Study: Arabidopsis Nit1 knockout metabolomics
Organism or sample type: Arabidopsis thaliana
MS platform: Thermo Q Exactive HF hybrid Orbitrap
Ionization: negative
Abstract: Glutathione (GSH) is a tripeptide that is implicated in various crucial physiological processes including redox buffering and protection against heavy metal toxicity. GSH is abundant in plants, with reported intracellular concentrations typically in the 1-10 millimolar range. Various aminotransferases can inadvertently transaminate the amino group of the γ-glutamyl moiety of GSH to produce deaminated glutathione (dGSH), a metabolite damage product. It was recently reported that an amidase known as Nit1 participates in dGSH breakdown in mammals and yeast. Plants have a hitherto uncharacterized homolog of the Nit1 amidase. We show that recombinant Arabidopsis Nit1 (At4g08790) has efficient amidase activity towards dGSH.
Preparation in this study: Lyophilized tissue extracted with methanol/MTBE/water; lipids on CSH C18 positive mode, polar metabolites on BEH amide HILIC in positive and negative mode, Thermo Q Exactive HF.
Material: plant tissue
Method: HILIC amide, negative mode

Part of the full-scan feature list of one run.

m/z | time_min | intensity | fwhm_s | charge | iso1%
232.9024 | 9.20 | 3.2e5 | 3 | - | -
314.9056 | 9.21 | 8.6e5 | 10 | - | -
254.0703 | 9.21 | 4.2e5 | 3 | - | -
174.9370 | 9.21 | 4.1e5 | 3 | - | -
91.0024 | 9.23 | 1.9e6 | 2 | - | -
473.1515 | 9.24 | 2.7e6 | 3 | 1 | 20
128.0342 | 9.24 | 2.2e6 | 12 | - | -
571.1289 | 9.24 | 8.7e5 | 3 | 1 | 17
159.1130 | 9.24 | 3.5e5 | 3 | - | -
601.1399 | 9.24 | 5.6e5 | 2 | 1 | 28
406.0761 | 9.24 | 3.9e5 | 5 | 1 | 19
308.0989 | 9.25 | 8.1e5 | 9 | 1 | 12
412.8828 | 9.25 | 6.8e5 | 7 | - | -
301.0203 | 9.26 | 8.5e5 | 8 | 1 | 15
159.9644 | 9.27 | 6.6e5 | 11 | - | -
319.0308 | 9.27 | 3.8e5 | 12 | 1 | 12
196.8943 | 9.27 | 4.3e5 | 8 | - | -
261.0729 | 9.27 | 3.8e5 | 4 | - | -
75.0074 | 9.29 | 2.8e5 | 7 | - | -
213.0781 | 9.30 | 3.8e5 | 23 | - | -
252.0391 | 9.30 | 2.4e6 | 5 | 1 | 7
91.0024 | 9.30 | 2.0e6 | 19 | - | -
219.0619 | 9.30 | 3.5e5 | 3 | - | -
293.0451 | 9.31 | 3.2e6 | 3 | 1 | 11
455.9906 | 9.31 | 4.5e5 | 5 | 1 | 5
203.0669 | 9.32 | 2.3e6 | 2 | 1 | 7
185.0561 | 9.32 | 6.7e5 | 2 | - | -
192.0225 | 9.32 | 4.9e5 | 5 | 1 | 21
149.0082 | 9.32 | 4.3e5 | 5 | - | -
275.0888 | 9.33 | 8.6e5 | 3 | 1 | 12
301.0444 | 9.33 | 5.8e5 | 2 | - | -
305.0451 | 9.34 | 2.0e6 | 8 | 1 | 12
300.0491 | 9.34 | 1.2e6 | 4 | 1 | 10
398.0261 | 9.34 | 5.2e5 | 3 | - | -
221.0300 | 9.34 | 5.1e5 | 2 | - | -
235.0458 | 9.34 | 5.0e5 | 9 | - | -
232.0461 | 9.34 | 4.6e5 | 6 | - | -
209.0298 | 9.34 | 3.4e5 | 5 | - | -
273.0255 | 9.34 | 3.2e5 | 8 | - | -
149.0446 | 9.35 | 2.3e6 | 5 | - | -
439.0863 | 9.35 | 2.2e6 | 2 | - | -
223.0457 | 9.35 | 8.7e5 | 4 | 1 | 9
231.9315 | 9.35 | 6.6e5 | 5 | - | -
115.0025 | 9.36 | 2.5e6 | 5 | - | -
507.1572 | 9.36 | 1.2e6 | 1 | - | -
217.0575 | 9.36 | 5.8e5 | 2 | - | -
71.0124 | 9.36 | 3.4e5 | 5 | - | -
496.1789 | 9.37 | 4.5e6 | 2 | 1 | 19
341.1090 | 9.37 | 3.3e6 | 3 | 1 | 14
309.1319 | 9.37 | 4.5e5 | 2 | - | -
515.2208 | 9.37 | 1.8e6 | 2 | - | -
155.0587 | 9.37 | 5.1e5 | 2 | - | -
232.1666 | 9.37 | 3.2e5 | 2 | - | -
132.0849 | 9.38 | 2.9e6 | 4 | 1 | 8
187.0831 | 9.38 | 1.9e6 | 2 | - | -
328.1740 | 9.38 | 1.1e6 | 2 | - | -
502.2864 | 9.38 | 7.7e5 | 2 | - | -
175.9205 | 9.38 | 6.1e5 | 4 | - | -
170.3537 | 9.38 | 6.0e5 | 5 | - | -
165.0310 | 9.38 | 5.3e5 | 6 | - | -
165.0010 | 9.38 | 5.0e5 | 2 | - | -
93.0446 | 9.38 | 4.6e5 | 3 | - | -
165.0474 | 9.38 | 4.0e5 | 5 | - | -
71.0125 | 9.38 | 3.1e5 | 3 | - | -
259.1048 | 9.38 | 3.0e5 | 2 | - | -
278.1723 | 9.38 | 2.8e5 | 2 | - | -
86.8038 | 9.39 | 5.3e5 | 4 | - | -
219.1094 | 9.39 | 5.1e5 | 4 | - | -
695.4410 | 9.39 | 3.1e6 | 3 | 1 | 27
619.3058 | 9.39 | 1.2e6 | 6 | 1 | 27
276.9885 | 9.39 | 4.3e5 | 2 | - | -
271.0815 | 9.40 | 4.3e6 | 5 | 1 | 6
445.1933 | 9.40 | 1.8e6 | 4 | 1 | 17
410.2121 | 9.40 | 1.1e6 | 5 | - | -
172.4815 | 9.40 | 4.3e5 | 1 | - | -
132.0786 | 9.40 | 3.9e5 | 4 | - | -
282.0656 | 9.40 | 3.6e5 | 2 | - | -
356.1707 | 9.41 | 4.5e5 | 6 | - | -
369.1980 | 9.41 | 3.0e5 | 4 | - | -
236.0999 | 9.42 | 2.3e6 | 5 | 1 | 9
253.0566 | 9.42 | 2.2e6 | 4 | 1 | 12
135.0480 | 9.42 | 1.6e6 | 8 | - | -
101.0232 | 9.42 | 9.7e5 | 11 | - | -
88.0391 | 9.42 | 9.5e5 | 13 | - | -
175.0241 | 9.42 | 7.0e5 | 6 | - | -
172.4783 | 9.42 | 5.2e5 | 4 | - | -
171.0406 | 9.42 | 5.0e5 | 2 | - | -
173.7303 | 9.42 | 4.7e5 | 4 | - | -
193.0346 | 9.42 | 4.4e5 | 9 | - | -
241.0919 | 9.42 | 4.3e5 | 7 | - | -
251.0519 | 9.42 | 4.1e5 | 6 | - | -
293.0992 | 9.42 | 3.2e5 | 2 | - | -
225.0613 | 9.42 | 2.8e5 | 15 | - | -
584.3243 | 9.43 | 1.0e6 | 4 | 1 | 22
105.0181 | 9.43 | 9.0e5 | 4 | - | -
154.9976 | 9.43 | 6.9e5 | 11 | - | -
165.0031 | 9.43 | 2.9e5 | 2 | - | -
607.2469 | 9.44 | 4.2e5 | 2 | - | -
355.0884 | 9.45 | 8.2e5 | 2 | - | -
658.2327 | 9.45 | 3.9e5 | 2 | - | -
241.0118 | 9.46 | 3.3e6 | 2 | 1 | 7
669.2110 | 9.46 | 1.2e6 | 2 | 1 | 29
677.2746 | 9.46 | 1.1e6 | 2 | 1 | 29
601.1397 | 9.46 | 7.7e5 | 2 | 1 | 23
503.1621 | 9.46 | 7.3e5 | 2 | - | -
184.9851 | 9.46 | 5.6e5 | 7 | - | -
636.2001 | 9.46 | 4.1e5 | 2 | - | -
699.2212 | 9.46 | 3.2e5 | 2 | - | -
62.9067 | 9.46 | 2.8e5 | 2 | - | -
128.0342 | 9.47 | 1.7e6 | 2 | - | -
273.0383 | 9.47 | 2.9e6 | 2 | 1 | 7
115.0025 | 9.47 | 1.2e6 | 5 | - | -
134.0165 | 9.47 | 7.5e5 | 4 | - | -
242.0781 | 9.47 | 5.0e5 | 3 | - | -
115.0025 | 9.50 | 2.4e6 | 3 | - | -
274.1047 | 9.50 | 1.8e6 | 2 | 1 | 11
135.0479 | 9.50 | 1.1e6 | 2 | - | -
282.0654 | 9.50 | 6.9e5 | 2 | - | -
299.0959 | 9.50 | 4.1e5 | 6 | - | -
334.1259 | 9.50 | 1.0e6 | 2 | - | -
397.1214 | 9.50 | 3.0e5 | 2 | - | -
101.0232 | 9.52 | 9.6e5 | 2 | - | -
147.0289 | 9.53 | 3.2e6 | 6 | - | -
151.0061 | 9.53 | 2.7e6 | 2 | 1 | 6
146.9649 | 9.53 | 2.4e6 | 3 | - | -
135.0288 | 9.53 | 1.9e6 | 3 | 1 | 5
271.1050 | 9.53 | 1.2e6 | 5 | 1 | 10
247.0572 | 9.53 | 1.2e6 | 3 | 1 | 9
275.0412 | 9.53 | 1.1e6 | 19 | - | -
129.0182 | 9.53 | 1.1e6 | 3 | - | -
89.0232 | 9.53 | 6.3e5 | 18 | - | -
159.9643 | 9.53 | 5.1e5 | 7 | - | -
321.0942 | 9.53 | 4.2e5 | 3 | - | -
191.0555 | 9.53 | 4.2e5 | 15 | - | -
293.0993 | 9.53 | 4.1e5 | 6 | - | -
229.0118 | 9.53 | 3.7e5 | 3 | - | -
235.0458 | 9.53 | 3.7e5 | 17 | - | -
229.0463 | 9.53 | 3.2e5 | 3 | - | -
175.0605 | 9.53 | 3.1e5 | 6 | - | -
75.0073 | 9.53 | 3.1e5 | 6 | - | -
195.0609 | 9.53 | 2.9e5 | 6 | - | -
250.0180 | 9.53 | 2.9e5 | 6 | - | -
179.0554 | 9.54 | 2.6e6 | 6 | 1 | 6
209.0663 | 9.54 | 2.4e6 | 4 | 1 | 7
223.0457 | 9.54 | 2.2e6 | 12 | - | -
135.0480 | 9.54 | 1.5e6 | 3 | - | -
163.0604 | 9.54 | 1.4e6 | 4 | 1 | 7
188.0558 | 9.54 | 8.8e5 | 5 | - | -
237.0615 | 9.54 | 8.3e5 | 7 | 1 | 12
194.9459 | 9.54 | 7.5e5 | 6 | - | -
146.0449 | 9.54 | 7.2e5 | 5 | - | -
158.0450 | 9.54 | 5.5e5 | 3 | - | -
201.0876 | 9.54 | 4.8e5 | 3 | - | -
251.0410 | 9.54 | 2.8e5 | 14 | - | -
294.0834 | 9.55 | 1.7e6 | 6 | 1 | 12
207.0506 | 9.55 | 1.6e6 | 13 | - | -
173.0084 | 9.55 | 9.5e5 | 6 | 1 | 4
174.0401 | 9.55 | 5.7e5 | 6 | - | -
87.0074 | 9.55 | 5.1e5 | 8 | - | -
71.0125 | 9.55 | 4.9e5 | 8 | - | -
176.9351 | 9.55 | 4.6e5 | 7 | - | -
217.0575 | 9.55 | 4.5e5 | 6 | - | -
195.0331 | 9.55 | 4.0e5 | 7 | - | -
323.1462 | 9.55 | 3.4e5 | 2 | - | -
318.0163 | 9.55 | 3.1e5 | 3 | - | -
203.0670 | 9.55 | 3.0e5 | 6 | - | -
199.0693 | 9.55 | 3.0e5 | 3 | - | -
132.0787 | 9.55 | 2.8e5 | 3 | - | -
351.1412 | 9.55 | 8.4e5 | 2 | - | -
78.9577 | 9.55 | 8.3e5 | 6 | - | -
171.0056 | 9.55 | 3.2e5 | 2 | - | -
115.0025 | 9.57 | 2.8e6 | 6 | 1 | 5
129.0183 | 9.57 | 1.3e6 | 5 | - | -
356.9999 | 9.57 | 6.9e5 | 5 | 1 | 10
161.0447 | 9.57 | 4.1e5 | 27 | - | -
260.0889 | 9.57 | 1.2e6 | 5 | - | -
78.9577 | 9.57 | 6.8e5 | 3 | - | -
242.0782 | 9.57 | 5.7e5 | 3 | - | -
254.0155 | 9.58 | 3.7e5 | 8 | - | -
331.1262 | 9.59 | 4.1e5 | 2 | - | -
289.0333 | 9.60 | 2.4e6 | 4 | 1 | 9
202.1192 | 9.60 | 6.7e5 | 3 | 1 | 8
112.9845 | 9.60 | 4.3e5 | 13 | - | -
422.0880 | 9.61 | 1.4e6 | 3 | 1 | 14
459.1360 | 9.61 | 1.2e6 | 2 | 1 | 18
325.0779 | 9.61 | 4.4e5 | 12 | 1 | 14
201.0512 | 9.61 | 4.3e5 | 4 | 1 | 10
219.0620 | 9.61 | 3.2e5 | 4 | - | -
78.9577 | 9.61 | 5.2e5 | 6 | - | -
344.0737 | 9.63 | 3.7e5 | 3 | 1 | 15
134.0165 | 9.64 | 8.3e5 | 7 | - | -
605.1946 | 9.64 | 4.7e5 | 2 | 1 | 27
404.1049 | 9.65 | 3.5e6 | 3 | 1 | 14
387.1148 | 9.65 | 3.1e6 | 2 | 1 | 15
341.1091 | 9.65 | 1.1e6 | 2 | 1 | 13
439.0864 | 9.65 | 7.8e5 | 3 | 1 | 17
342.0879 | 9.66 | 5.7e5 | 3 | - | -
357.1043 | 9.67 | 5.7e5 | 11 | 1 | 13
305.0451 | 9.67 | 2.8e6 | 16 | 1 | 11
129.0183 | 9.67 | 1.8e6 | 8 | - | -
